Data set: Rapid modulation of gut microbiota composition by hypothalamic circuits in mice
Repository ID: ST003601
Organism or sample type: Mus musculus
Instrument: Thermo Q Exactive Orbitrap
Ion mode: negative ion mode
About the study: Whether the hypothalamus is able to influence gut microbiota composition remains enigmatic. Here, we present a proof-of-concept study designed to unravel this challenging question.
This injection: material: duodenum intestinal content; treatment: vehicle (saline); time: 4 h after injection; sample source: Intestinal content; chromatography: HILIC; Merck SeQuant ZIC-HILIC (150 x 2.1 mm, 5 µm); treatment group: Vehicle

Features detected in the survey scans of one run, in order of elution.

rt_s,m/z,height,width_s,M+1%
383,91.002,7.1e5,30,-
383,507.273,5.8e5,13,30
383,706.313,2.8e5,23,-
383,433.236,2.3e5,20,26
383,141.925,1.2e5,26,-
383,514.604,7.5e4,26,-
383,496.272,6.9e4,33,-
383,140.987,6.4e4,39,-
383,239.078,5.5e4,36,-
383,126.032,5.0e4,39,-
383,690.319,4.3e4,20,-
383,185.094,2.6e4,27,-
386,128.574,5.2e5,26,-
386,774.547,3.8e5,16,41
386,216.099,2.1e5,10,-
386,182.999,1.6e5,33,-
386,772.531,1.3e5,13,-
386,128.825,1.3e5,23,-
386,513.974,1.1e5,26,-
386,511.303,8.7e4,13,-
386,435.253,5.7e4,13,-
386,220.019,2.9e4,23,-
386,139.005,2.9e4,29,-
386,112.025,2.4e4,20,-
389,704.298,8.2e5,13,47
389,528.299,6.4e5,13,-
389,278.606,4.7e4,13,-
393,508.222,9.5e5,13,-
393,189.005,7.7e5,13,-
393,746.514,5.8e5,17,45
393,722.515,4.5e5,13,34
393,483.273,3.9e5,10,-
393,222.081,3.1e5,17,-
393,750.548,3.1e5,17,49
393,161.010,2.7e5,13,-
393,748.531,1.3e5,23,49
393,778.577,7.1e4,20,-
393,192.034,6.1e4,39,-
396,790.542,5.9e5,13,44
396,764.527,4.8e5,17,-
396,762.511,4.8e5,10,45
399,886.556,6.1e4,17,-
403,738.509,8.0e5,13,45
403,857.522,1.5e5,17,-
406,740.525,7.6e5,13,48
406,859.534,4.9e4,17,-
409,714.510,8.8e5,13,40
409,91.001,8.1e5,33,-
413,91.991,2.5e5,13,-
413,861.553,1.3e5,16,-
413,129.074,5.1e4,13,-
413,375.276,3.5e4,72,-
416,515.320,6.3e5,16,-
416,128.825,3.6e5,16,-
416,833.521,3.0e5,13,43
416,514.596,2.8e5,20,27
416,271.127,1.2e5,26,-
416,482.254,6.8e4,16,-
416,79.953,6.5e4,16,-
416,186.024,3.9e4,39,-
419,514.317,7.8e5,23,-
419,513.964,2.3e5,13,-
419,496.271,1.6e5,20,-
419,288.113,1.5e5,13,-
419,79.957,7.8e4,13,-
419,79.955,6.7e4,36,-
419,453.305,5.3e4,46,-
422,706.314,5.7e5,13,34
422,68.996,5.1e5,26,-
422,248.080,3.0e5,10,-
422,218.050,2.0e5,13,-
426,111.010,9.1e5,10,7
426,180.982,4.7e5,13,-
426,723.480,2.0e5,16,106
426,287.008,1.9e5,10,-
426,437.268,7.1e4,36,-
429,112.989,6.8e5,16,-
429,145.015,5.6e5,52,11
429,85.030,4.7e5,46,-
429,132.869,4.0e5,20,-
429,166.995,2.7e5,72,-
429,134.866,2.3e5,13,-
429,171.079,1.3e5,46,-
429,383.047,1.3e5,10,-
429,83.014,1.1e5,52,-
429,409.236,1.0e5,36,-
432,134.019,8.0e5,16,-
432,168.015,3.5e5,10,-
432,113.990,1.8e5,72,-
432,393.065,1.6e5,10,-
432,228.983,1.3e5,23,-
432,215.003,9.7e4,16,-
432,347.026,6.2e4,29,-
432,192.068,5.4e4,36,-
432,595.319,4.6e4,23,-
432,403.307,3.5e4,13,-
435,222.765,9.3e5,13,-
435,68.996,6.3e5,23,-
435,178.816,4.7e5,16,-
435,160.045,3.8e5,33,-
435,176.818,3.1e5,20,-
435,182.983,2.3e5,39,-
435,254.933,1.9e5,13,-
435,182.981,1.9e5,43,-
435,162.984,8.4e4,81,-
435,166.052,8.0e4,33,-
435,204.034,6.9e4,43,-
435,162.024,5.2e4,29,-
435,118.017,4.3e4,20,-
439,187.039,8.4e5,13,-
439,126.924,5.4e5,13,-
439,124.926,5.3e5,13,-
439,214.057,4.5e5,10,-
439,810.532,4.0e5,10,50
439,834.530,3.3e5,10,54
439,189.036,2.6e5,16,-
439,91.028,2.6e5,82,-
439,300.009,2.5e5,13,-
439,252.935,2.5e5,13,-
439,142.993,2.1e5,16,-
439,302.007,2.0e5,13,-
439,276.055,1.6e5,23,-
439,200.995,1.2e5,13,-
439,541.265,1.1e5,10,-
439,116.908,9.1e4,36,-
439,134.001,8.9e4,78,-
439,453.286,4.0e4,23,-
442,133.021,2.4e5,55,-
442,782.369,2.0e5,13,-
442,210.045,2.0e5,13,-
442,308.078,8.6e4,10,-
442,133.024,6.2e4,23,-
442,114.991,4.3e4,33,-
445,130.052,8.9e5,20,-
445,71.014,7.2e5,26,-
445,73.030,7.1e5,20,-
445,131.036,4.2e5,29,-
445,399.275,4.0e5,20,-
445,161.010,3.2e5,45,-
445,205.036,3.0e5,26,-
445,163.026,2.7e5,62,-
445,172.099,2.5e5,29,-
445,145.052,2.3e5,26,-
445,172.026,2.2e5,16,-
445,103.005,2.0e5,36,-
445,222.027,1.8e5,26,-
445,325.239,1.6e5,33,-
445,190.055,1.3e5,23,-
445,287.008,1.2e5,23,-
445,758.501,1.1e5,13,-
445,164.052,1.1e5,33,-
445,102.021,1.0e5,75,-
445,161.047,9.5e4,36,-
445,162.041,9.3e4,33,-
445,144.068,8.9e4,29,-
445,147.068,8.5e4,23,-
445,174.042,8.4e4,29,-
445,327.233,7.7e4,23,-
445,304.236,7.7e4,29,-
445,423.275,7.3e4,33,-
445,187.098,7.2e4,26,-
445,145.063,5.7e4,39,-
445,311.168,5.3e4,23,-
445,401.292,5.2e4,26,-
445,327.254,4.7e4,23,-
445,182.047,4.1e4,33,-
448,786.532,9.2e5,20,43
448,279.233,3.5e5,49,25
448,241.980,2.9e5,16,-
448,90.980,2.2e5,59,-
448,154.016,2.2e5,42,-
448,116.037,1.6e5,68,-
448,150.036,1.6e5,45,-
448,128.019,1.6e5,23,-
448,281.249,1.3e5,16,-
448,133.020,1.2e5,55,-
448,206.050,1.0e5,29,-
448,255.233,9.2e4,16,-
448,188.057,9.0e4,29,-
448,144.993,8.7e4,33,-
448,118.905,8.6e4,26,-
448,80.966,7.0e4,23,-
448,131.073,6.8e4,52,-
448,279.036,6.6e4,32,-
448,194.083,6.2e4,36,-
448,187.943,5.8e4,26,-
448,354.921,5.7e4,39,-
448,124.017,5.5e4,45,-
448,168.982,4.7e4,13,-
448,293.176,4.4e4,33,-
448,63.993,4.3e4,23,-
448,133.056,3.9e4,39,-
448,88.005,3.7e4,36,-
452,236.005,8.7e5,26,-
452,256.059,4.9e5,13,-
452,208.986,4.6e5,39,-
452,135.972,4.2e5,52,-
452,297.046,3.5e5,26,-
452,207.995,3.4e5,16,22
452,133.010,2.2e5,26,-
